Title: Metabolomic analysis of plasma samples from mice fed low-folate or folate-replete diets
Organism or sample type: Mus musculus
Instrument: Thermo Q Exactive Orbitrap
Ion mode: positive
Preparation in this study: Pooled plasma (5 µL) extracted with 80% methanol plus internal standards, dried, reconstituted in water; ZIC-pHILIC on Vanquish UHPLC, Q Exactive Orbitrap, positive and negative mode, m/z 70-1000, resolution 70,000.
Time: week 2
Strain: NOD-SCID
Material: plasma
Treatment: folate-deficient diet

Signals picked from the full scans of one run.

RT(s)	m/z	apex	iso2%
1150	95.060	9.6e5	-
1150	90.091	3.6e5	-
1150	135.097	2.6e5	-
1150	113.071	1.1e5	-
1150	251.000	9.0e4	-
1153	102.055	8.2e5	-
1153	212.081	1.4e5	-
1153	166.975	1.0e5	-
1154	313.176	1.5e5	-
1155	144.982	1.2e6	-
1155	234.918	3.6e5	-
1156	228.196	2.5e5	-
1156	235.913	1.4e5	-
1156	212.013	1.4e5	-
1158	383.217	2.9e5	-
1160	673.229	1.3e5	-
1161	175.119	4.1e5	-
1161	194.118	2.5e5	-
1161	277.199	9.6e4	-
1163	135.107	3.2e5	-
1163	186.944	1.7e5	-
1163	128.071	1.2e5	-
1163	135.110	1.1e5	-
1163	378.874	1.0e5	-
1163	97.991	1.0e5	-
1163	164.930	9.8e4	-
1163	248.170	9.0e4	-
1164	112.087	6.6e5	-
1164	111.055	1.5e5	-
1164	172.116	1.3e5	-
1166	406.202	8.6e4	-
1169	172.133	7.4e5	-
1169	104.071	3.7e5	-
1169	155.107	2.8e5	-
1170	212.106	3.2e5	-
1170	212.087	2.8e5	-
1170	135.097	2.7e5	-
1170	212.033	1.8e5	-
1170	154.044	1.1e5	-
1170	173.117	1.1e5	-
1171	135.144	1.6e5	-
1171	138.055	1.3e5	-
1171	195.123	9.1e4	-
1172	109.101	2.0e5	-
1172	163.075	9.8e4	-
1173	194.085	3.9e5	-
1173	135.061	1.9e5	-
1173	212.015	1.4e5	-
1175	400.244	1.6e5	-
1175	212.175	1.3e5	-
1177	236.073	3.6e5	-
1181	135.096	3.4e5	-
1181	171.138	1.2e5	-
1181	274.994	1.0e5	-
1182	239.139	5.0e5	-
1182	213.094	2.4e5	-
1182	193.134	1.5e5	-
1182	162.929	8.7e4	-
1183	168.138	1.8e5	-
1185	212.103	2.7e5	-
1185	139.050	1.3e5	-
1187	143.040	3.1e5	-
1187	217.107	1.1e5	-
1187	304.899	8.7e4	-
1188	88.076	7.8e5	-
1188	405.199	3.5e5	-
1188	452.880	1.5e5	-
1188	116.071	1.5e5	-
1189	241.155	1.7e5	-
1189	163.133	1.4e5	-
1189	120.024	1.4e5	-
1189	126.055	1.2e5	-
1189	261.121	1.1e5	-
1189	273.960	1.0e5	-
1190	202.922	1.4e5	-
1190	297.960	1.4e5	-
1190	115.075	9.2e4	-
1191	296.926	2.0e5	-
1191	165.088	9.8e4	-
1191	256.983	9.1e4	-
1193	193.095	2.1e5	-
1193	311.945	1.3e5	-
1193	212.011	1.1e5	-
1194	118.086	1.2e6	-
1194	168.069	3.5e5	-
1194	198.001	1.8e5	-
1194	212.112	1.0e5	-
1195	235.080	5.9e5	-
1195	276.196	3.3e5	-
1195	375.937	1.4e5	-
1195	233.915	1.3e5	-
1196	352.921	1.5e5	-
1196	438.841	1.3e5	-
1196	133.086	1.3e5	-
1196	274.932	9.8e4	-
1198	123.040	1.9e5	-
1198	215.094	1.8e5	-
1198	257.149	1.4e5	-
1198	156.138	1.2e5	-
1198	197.017	1.1e5	-
1198	378.900	1.1e5	-
1198	119.040	1.1e5	-
1198	151.112	9.9e4	-
1198	123.964	9.3e4	-
1198	151.097	8.7e4	-
1199	95.060	1.0e6	-
1199	445.165	4.1e5	-
1199	156.077	2.7e5	-
1199	213.094	2.5e5	-
1199	327.008	2.3e5	-
1199	365.207	1.7e5	-
1626	1079.558	8.7e4	-
1632	1091.535	9.2e4	-
1636	1089.917	9.1e4	-
1641	1095.318	1.0e5	-
1644	1092.408	1.1e5	-
1646	1090.156	9.8e4	-
1646	1091.408	2.3e5	-
1646	1090.030	1.2e5	-
1646	1089.531	3.3e5	-
1646	1089.031	9.4e4	-
1647	1091.659	2.2e5	-
1647	1089.908	1.8e5	-
1647	1089.657	2.8e5	-
1647	1089.280	2.7e5	-
1647	1091.534	2.9e5	-
1647	1033.697	9.4e4	-
1647	1091.286	1.9e5	-
1648	1052.900	9.2e4	-
1649	1085.529	9.8e4	-
1650	1092.528	1.2e5	-
1651	1043.390	1.3e5	-
1651	1085.334	8.8e4	-
1651	1096.528	9.1e4	-
1651	1021.626	9.1e4	-
1651	1044.091	1.2e5	-
1651	1089.154	1.6e5	-
1651	1057.288	9.5e4	-
1652	1071.941	1.3e5	-
1652	1046.085	9.9e4	-
1653	1098.332	1.6e5	-
1653	1059.971	1.1e5	-
1653	1095.152	8.7e4	-
1653	1098.141	1.1e5	-
1653	1054.895	9.3e4	-
1653	1091.155	1.1e5	-
1654	1072.988	1.6e5	-
1654	1089.406	3.2e5	-
1654	1077.620	1.1e5	-
1654	1097.394	8.6e4	-
1654	1092.279	1.7e5	-
1654	1062.868	1.5e5	-
1654	1074.821	1.0e5	-
1654	1092.530	1.3e5	-
1655	1091.909	2.7e5	-
1655	1090.034	1.2e5	-
1655	1085.535	1.0e5	-
1655	1072.553	9.9e4	-
1655	1023.084	9.9e4	-
1655	1084.396	9.7e4	-
1655	1091.285	1.6e5	-
1655	1070.849	1.0e5	-
1655	1039.983	8.9e4	-
1655	1075.637	8.8e4	-
1655	1065.230	1.5e5	-
1655	1083.979	1.1e5	-
1655	1077.167	1.1e5	-
1655	1079.275	1.0e5	-
1655	1087.781	9.2e4	-
1656	1079.298	9.7e4	-
1656	1087.165	1.3e5	-
1657	1088.504	9.4e4	-
1657	1063.899	9.0e4	-
1657	1089.287	3.2e5	-
1657	1092.409	1.4e5	-
1657	1092.280	1.5e5	-
1657	1072.852	9.9e4	-
1657	1074.771	9.9e4	-
1658	1092.034	2.4e5	-
1658	1078.644	1.3e5	-
1658	1090.159	1.3e5	-
1658	1043.022	1.3e5	-
1658	1087.237	9.7e4	-
1658	1080.065	8.9e4	-
1658	1089.910	1.4e5	-
1658	1042.081	1.3e5	-
1658	1089.657	2.5e5	-
1659	1092.157	1.7e5	-
1659	1042.151	1.1e5	-
1659	1042.017	8.8e4	-
1661	1094.894	1.2e5	-
